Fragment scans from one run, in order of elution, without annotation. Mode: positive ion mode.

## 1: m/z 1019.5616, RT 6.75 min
520.242 100
522.240 56
521.245 47
523.242 14
524.241 9
523.078 6
171.947 6
522.150 5
910.273 5
973.050 5
697.316 5
370.880 5
524.154 4
492.929 4
346.275 4
367.348 4
703.214 4
1017.004 4
976.225 4

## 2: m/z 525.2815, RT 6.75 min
522.242 100
523.242 66
434.228 4

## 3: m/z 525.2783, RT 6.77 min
522.241 100
523.242 53
522.336 7

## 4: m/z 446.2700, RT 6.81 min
444.223 100
443.335 71
332.731 47
130.111 39
432.712 39
314.880 38
180.099 37
354.184 37
366.993 37
438.155 37
276.233 36
318.112 36
377.420 36
439.164 35
226.953 34
192.110 34
245.109 34
332.158 34
128.954 33
264.931 33
270.119 33
294.169 33
317.197 33
185.114 32
243.135 32
315.148 32
269.018 31
370.049 31
423.133 31
202.892 31
282.108 31
388.306 31
410.255 31
428.026 31
313.222 30
389.056 30

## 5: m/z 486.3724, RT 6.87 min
443.210 100
454.244 75
453.267 71
149.100 56
407.127 55
164.068 49
357.178 49
365.196 48
467.199 47
198.083 45
166.085 44
484.194 43
185.017 42
297.867 42
175.095 41
421.257 41
119.046 40
351.258 40
135.116 39
247.135 38
424.176 38
212.182 38
212.258 37
230.075 37
257.093 37
393.871 36
420.171 36
456.273 36
133.102 35
314.220 35
383.152 35
406.160 35
437.181 35
484.242 35
418.874 34
452.250 28

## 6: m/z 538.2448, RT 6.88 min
536.218 100
535.264 8
410.240 8
119.051 7
165.007 7
251.092 6
150.058 6
430.210 6
290.912 6
412.698 6
447.139 6
498.501 6
160.075 6
399.200 6
427.334 5
457.112 5
148.042 5
471.233 5
477.300 5
536.150 5
331.139 5
377.880 5
398.894 5
427.705 5
262.942 5
471.069 5
155.023 5
264.044 5
310.064 5
444.870 5
495.255 5
147.046 5
236.017 5
376.226 5
433.210 5
438.200 5

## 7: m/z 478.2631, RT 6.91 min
476.249 100
475.806 33
166.172 33
475.312 31
174.064 30
416.166 29
471.162 29
240.973 29
422.130 28
450.224 28
476.534 28
143.142 27
304.761 27
420.190 27
409.282 26
435.684 26
437.222 26
111.042 26
329.129 26
467.229 26
174.940 25
203.056 25
242.217 25
432.264 25
433.291 25
349.183 25
330.966 24
398.111 24
452.173 24
243.054 23
297.204 23
443.184 23
448.815 23
450.271 23
390.060 22
400.031 22

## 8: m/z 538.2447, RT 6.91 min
536.218 100
146.066 24
502.238 24
498.493 18
274.153 18
468.326 16
360.168 15
218.954 14
283.898 14
171.103 14
203.139 14
262.111 14
473.084 14
172.093 14
295.152 14
330.908 14
426.257 14
289.112 13
354.896 13
132.052 13
291.210 13
535.272 13
221.171 12
297.070 12
347.208 12
378.201 12
226.943 12
286.062 12
370.826 12
424.144 12
505.229 12
494.196 11

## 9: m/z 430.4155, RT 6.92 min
391.103 100
226.948 28
311.286 22
333.170 22
353.117 16
392.107 15
245.252 15
344.204 15
136.933 14
158.960 14
369.122 14
388.737 14
411.314 14
172.038 13
391.284 13
171.061 12
350.897 12
428.178 12
216.921 12
168.053 12
183.900 12
227.168 12
98.033 11
153.109 11
293.134 11
387.158 11
405.182 11
199.845 11
312.307 11
393.254 11
155.053 10
410.829 10
254.153 10
385.961 10
391.152 10
412.763 10

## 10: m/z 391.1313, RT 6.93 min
389.266 100
389.232 22
262.175 6
179.176 5

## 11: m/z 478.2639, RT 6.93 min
475.308 100
476.237 84
356.123 75
219.072 72
476.321 69
307.128 68
406.180 68
434.912 65
279.147 63
442.221 63
348.069 60
474.956 60
154.041 59
332.151 59
384.871 59
428.174 59
165.127 57
326.902 57
274.964 56
421.448 56
111.044 54
235.128 53
364.250 53
381.715 53
288.913 51
363.199 51

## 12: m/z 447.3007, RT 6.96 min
169.045 100
419.183 75
165.002 73
324.872 73
287.760 69
397.650 69
226.949 68
190.953 67
347.089 66
348.983 66
133.899 61
207.791 60
316.672 60
243.140 59
275.317 59
404.405 59
280.192 58
357.258 58
156.150 55
349.181 55
421.774 55
424.985 55
302.884 54
338.293 54
361.240 54
158.962 53
195.225 53
330.998 53
445.040 53
184.065 52
214.070 52
264.933 52
272.823 52
405.088 52
405.298 52
444.739 52

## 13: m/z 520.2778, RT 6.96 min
426.179 100
93.071 81
479.803 77
498.991 71
199.100 68
269.913 65
167.007 64
436.781 64
485.280 61
273.886 59
437.210 59
480.453 58
517.358 58
518.268 58
280.932 55
364.208 55
396.247 55
455.297 55
490.268 55
253.158 54
485.201 54
488.202 54
514.146 54
298.921 52
371.114 52
453.168 52
485.784 52
95.055 51
371.018 51
413.370 51
441.351 51
463.323 51
486.267 51
488.323 51
518.381 43
165.085 35

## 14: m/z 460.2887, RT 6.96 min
426.224 100
427.244 86
347.204 64
327.917 61
369.685 58
430.247 58
135.113 57
435.181 57
189.044 55
202.045 55
359.126 55
458.275 55
120.058 53
220.934 53
316.091 53
388.294 53
427.209 53
457.275 53
278.078 52
382.341 52
244.097 49
374.772 49
431.259 49
279.204 48
299.107 48
127.049 47
261.167 47
327.147 47
375.250 47
203.178 46
347.175 46
212.797 45
225.071 45
286.082 45
349.188 45
404.665 45

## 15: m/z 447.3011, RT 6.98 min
334.265 100
335.144 92
154.062 90
213.081 79
264.937 75
387.847 74
396.041 74
264.115 73
396.144 69
427.721 69
240.060 67
220.929 66
376.191 66
420.268 66
372.772 64
445.664 64
334.145 63
420.676 63
443.750 63
229.936 62
385.008 62
444.289 62
445.210 62
445.254 62
279.147 60
432.927 60
126.042 59
312.064 59
381.781 59
403.086 59
435.801 59
440.854 59
257.246 58
444.332 58
180.107 56
279.939 56

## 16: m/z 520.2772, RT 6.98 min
246.085 100
399.335 68
458.210 67
284.130 66
422.940 64
361.127 62
445.508 62
486.195 61
289.190 58
324.177 58
392.206 58
487.202 57
200.059 55
301.014 55
433.233 55
464.223 55
163.035 54
203.014 54
215.143 54
247.053 54
477.135 54
284.197 53
363.187 53
484.198 53
329.007 51
385.172 51
488.332 50
103.047 49
425.789 49
432.231 49
518.365 47
338.099 46
391.666 46
518.237 36

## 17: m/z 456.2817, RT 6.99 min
424.222 100
425.226 51
426.221 43
164.074 38
185.022 25
218.059 23
453.355 23
190.170 22
146.064 21
207.066 21
427.223 21
165.074 20
343.344 20
425.904 20
454.389 20
404.725 20
391.112 20
346.204 19
201.038 18
214.126 18
341.172 18
400.872 18
406.208 18
182.041 18
206.165 18
250.947 18
166.121 18
325.213 18
339.935 18
306.044 17
454.315 17
137.096 17
330.217 17
423.104 17
183.062 16
389.876 16

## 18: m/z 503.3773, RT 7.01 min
468.232 100
416.735 61
379.161 52
165.012 46
349.228 46
483.222 46
348.931 46
165.161 45
490.324 43
167.113 40
435.144 39
200.051 39
219.099 38
307.996 38
433.205 38
440.150 38
192.060 37
501.270 37
216.922 36
447.223 36
123.114 35
362.141 35
463.212 35
289.143 34
379.010 34
401.075 34
405.318 34
458.163 34
295.153 33
388.254 33
391.099 33
424.193 33
480.654 33
187.082 32
203.054 32
465.252 32

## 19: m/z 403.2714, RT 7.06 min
377.856 100
226.230 98
211.117 93
312.162 90
313.228 76
401.038 76
391.232 74
283.261 72
115.078 71
318.178 71
387.294 71
128.141 69
363.194 69
365.287 67
317.121 66
326.304 64
278.861 62
279.869 62
357.919 60

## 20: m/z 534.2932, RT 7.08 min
531.396 100
502.188 97
432.231 96
532.274 93
95.047 75
160.123 73
153.185 71
258.125 69
243.159 68
464.180 68
99.082 66
164.072 66
127.031 62
293.159 62
487.277 61
490.907 61
433.229 58
450.170 58
471.194 57
472.863 57
495.078 57
446.243 56
195.028 53
413.168 53
466.842 53
469.813 53
243.939 52
265.971 52
479.215 52
511.236 52
441.184 51
479.873 51
292.962 49
485.438 49
159.078 48
359.077 48

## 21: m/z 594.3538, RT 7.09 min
422.207 100
423.210 34
424.204 28
558.335 14
460.267 11
394.211 10
559.341 9
428.248 7
425.208 6
388.248 6
461.267 5
278.210 5
386.231 5
397.213 4
396.209 4
260.203 4

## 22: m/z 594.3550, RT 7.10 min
422.207 100
424.205 23
423.211 22
460.266 13
558.338 11
461.270 5
559.342 5
425.208 5

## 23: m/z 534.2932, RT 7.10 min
446.250 100
449.271 80
382.252 78
436.283 74
366.925 70
531.853 66
357.149 62
425.153 62
492.258 62
285.224 61
289.082 61
318.999 59
532.270 59
364.162 58
474.238 58
294.999 57
398.890 57
414.216 57
448.248 57
531.366 57
216.049 55
220.063 55
397.909 53
166.006 51
378.200 51
490.846 51
497.352 51
404.929 50
208.015 49
263.246 49
503.236 49
531.986 49
532.390 49
136.075 47
207.057 47
243.936 47

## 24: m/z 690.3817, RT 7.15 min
632.293 100
634.298 85
635.298 52
520.243 43
633.298 40
479.255 35
317.210 34
432.225 33
478.223 29
521.238 26
523.239 25
237.081 24
261.209 22
270.242 22
686.485 22
672.263 22
460.223 21
148.071 20
522.235 20
594.220 20
199.164 19
260.201 19
235.094 19
688.643 19
419.203 18
460.760 18
426.293 18
245.800 17
277.179 17
644.459 17
686.344 17
687.935 17
317.167 17
433.269 17
564.304 17
631.192 17

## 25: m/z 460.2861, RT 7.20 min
426.222 100
425.227 35
427.223 24
356.127 22
220.054 22
155.030 17
260.939 16
393.949 16
258.905 16
347.253 14
228.075 14
190.167 13
194.930 13
196.113 13
292.996 13
380.127 13
415.174 13
142.018 13
185.022 13
457.167 13
157.019 12
458.180 12
109.063 12
218.060 12
458.252 12
127.880 12
289.170 12
296.135 12
357.119 12
392.318 12
415.886 12
371.241 11
428.229 11
188.844 11
200.051 11
225.137 11

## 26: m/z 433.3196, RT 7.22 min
363.153 100
389.181 100
226.951 92
386.915 88
297.952 76
391.103 76
334.771 72
325.375 71
206.159 67
372.703 67
342.151 66
375.182 66
431.760 66
420.724 65
430.240 65
431.279 62
229.158 61
329.075 59
289.123 58
342.692 58
136.056 57
392.095 57
412.886 55
387.875 54
401.250 54
402.702 54
145.007 53
350.874 53
353.993 53
392.328 53
279.084 51
123.079 50
393.835 50
431.132 50
189.063 49
276.862 47

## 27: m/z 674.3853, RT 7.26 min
424.245 100
460.210 67
433.237 54
207.143 50
416.215 50
193.119 48
425.256 44
434.228 44
458.019 44
398.286 42
288.926 41
214.995 40
329.086 40
592.235 40
672.333 40
336.930 39
535.899 39
156.991 38
544.135 38
633.020 38
172.119 38
260.127 38
462.891 38
226.963 37
262.920 37
420.860 37
464.867 37
271.019 36
289.079 36
293.199 36
357.149 36
136.010 35
203.133 35
239.031 35
392.257 35
432.227 35

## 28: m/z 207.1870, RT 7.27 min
189.165 100
105.069 36
161.130 31
109.062 22
182.105 21
118.920 21
133.099 20
93.069 20
113.884 20
186.076 20
123.115 19
129.072 19
91.066 18
103.051 18
138.092 18
149.131 18
107.084 18
139.111 17
191.176 17
109.100 16
123.079 16
131.089 16
163.150 16
186.965 16
120.086 15
182.973 15
135.118 15
116.020 15
119.094 14
163.938 13
190.169 13

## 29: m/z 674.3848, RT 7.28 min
432.233 100
424.241 83
293.207 81
425.239 58
590.279 56
461.227 54
460.217 54
462.216 52
306.918 45
480.221 44
433.311 43
204.881 41
363.179 41
477.356 41
560.280 39
325.159 39
471.907 39
362.925 38
487.039 38
239.185 37
242.170 36
359.216 35
418.206 35
214.916 35
443.267 35
478.122 35
140.846 34
300.206 34
478.232 34
303.068 33
359.144 33
433.228 33
517.128 33
612.432 33
652.985 33
401.145 32

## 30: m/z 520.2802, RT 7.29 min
518.263 100
388.349 11
217.843 10
249.147 9
490.907 9
378.340 9
263.078 8
292.155 8
461.316 8
240.109 8
486.991 8
518.677 7
411.155 7
287.875 7
128.949 7
369.112 7
393.250 7
449.815 7
476.548 7
518.161 7
338.340 7
372.134 7
373.264 7
196.057 6
288.923 6
320.038 6
404.993 6
458.725 6
518.410 6
275.159 6
282.054 6
306.172 6
409.841 6

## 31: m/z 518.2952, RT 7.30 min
249.182 100
516.326 92
121.098 76
167.010 73
168.045 69
348.258 69
244.968 62
307.717 59
476.105 59
477.135 56
219.918 55
383.217 54
393.171 54
311.924 53
248.127 51
348.102 50
353.188 50
335.022 49
44.908 47
395.163 47
169.104 45
202.088 45
309.167 45
433.138 45
481.291 45

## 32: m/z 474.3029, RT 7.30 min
278.204 100
449.224 97
471.328 95
331.248 84
293.210 71
181.083 70
325.795 70
336.929 68
409.040 68
472.249 65
377.168 64
270.970 60
452.203 59
312.690 57

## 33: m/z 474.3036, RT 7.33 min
472.267 100
232.132 65
392.309 60
248.187 54
376.215 46
334.119 43
300.921 41
374.445 40
380.895 40
242.924 38
416.150 38
432.244 38
260.930 36
455.166 36
293.204 34
300.182 34
333.127 34
360.878 34

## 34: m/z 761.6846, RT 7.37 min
392.313 100
262.179 37
393.316 27
374.303 9
394.316 7
375.300 5
261.168 5
150.092 5
250.175 4

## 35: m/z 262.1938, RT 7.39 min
260.120 100
237.118 95
221.071 90
159.118 87
132.991 85
242.142 77
247.178 77
192.943 74
173.131 72
219.093 72
251.114 72
251.158 70
260.024 70
119.055 69
201.960 67
197.973 66
219.939 66
135.000 64
198.060 64
215.146 61
223.164 61
96.986 59
243.175 59
249.731 59
260.242 59

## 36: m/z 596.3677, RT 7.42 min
422.207 100
424.205 32
460.270 22
423.213 22
388.242 11
386.224 8
425.201 8
395.220 7
442.259 7
594.314 6
478.221 6
495.229 6
497.230 5
226.957 5
465.223 5
464.218 5
558.329 5
461.271 5
240.103 4
286.317 4
387.242 4
396.217 4
398.838 4

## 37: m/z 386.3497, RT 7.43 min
242.211 100
214.179 81
232.192 22
199.174 16
215.184 15
198.186 15
260.223 15
198.085 11
106.086 10
140.146 10
352.366 10
303.168 8
242.170 8
345.172 8
171.134 8
309.233 8
329.747 8
343.923 7
344.171 7
384.199 7
302.161 7
172.111 7
229.074 7
315.943 7
216.772 7
368.308 7
111.042 6
243.213 6
262.066 6
345.146 6
368.225 6
346.158 6

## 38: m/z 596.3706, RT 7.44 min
422.207 100
424.205 28
423.212 25
460.268 15
461.268 7
425.205 5
464.223 4
594.316 4

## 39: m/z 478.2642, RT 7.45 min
475.291 100
430.210 73
408.252 68
470.210 63
180.011 60
410.849 58
214.178 52
242.917 52
218.031 51
456.100 51
277.866 50
189.118 49
229.167 49
383.213 49
270.914 46
408.308 46
475.094 42
380.286 41
453.160 41
248.225 40
392.316 40
412.941 40
320.854 39
341.194 39
476.226 27

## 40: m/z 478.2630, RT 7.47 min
476.261 100
388.193 89
409.313 74
392.313 72
475.283 72
408.302 71
139.140 52
460.198 52
222.013 51
254.141 50
289.207 49
294.214 48
220.943 47
246.294 47
157.028 46
164.078 45
248.159 44
338.865 44
285.174 43
169.120 42
456.207 42
448.167 41
249.182 40
373.203 40
443.306 40
204.967 39
362.191 39
446.298 39
372.200 38
435.373 38
170.092 37
182.035 37
273.185 37
431.214 37
475.319 36
476.414 36

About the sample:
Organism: Cyanobacteria
Mass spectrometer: maXis
Preparation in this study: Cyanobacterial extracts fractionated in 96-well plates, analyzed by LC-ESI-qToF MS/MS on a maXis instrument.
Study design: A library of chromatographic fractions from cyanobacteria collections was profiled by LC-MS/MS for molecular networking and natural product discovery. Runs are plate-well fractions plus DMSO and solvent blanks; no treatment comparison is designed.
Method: LC-ESI-qToF MS/MS, maXis
Data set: Cyanobacteria
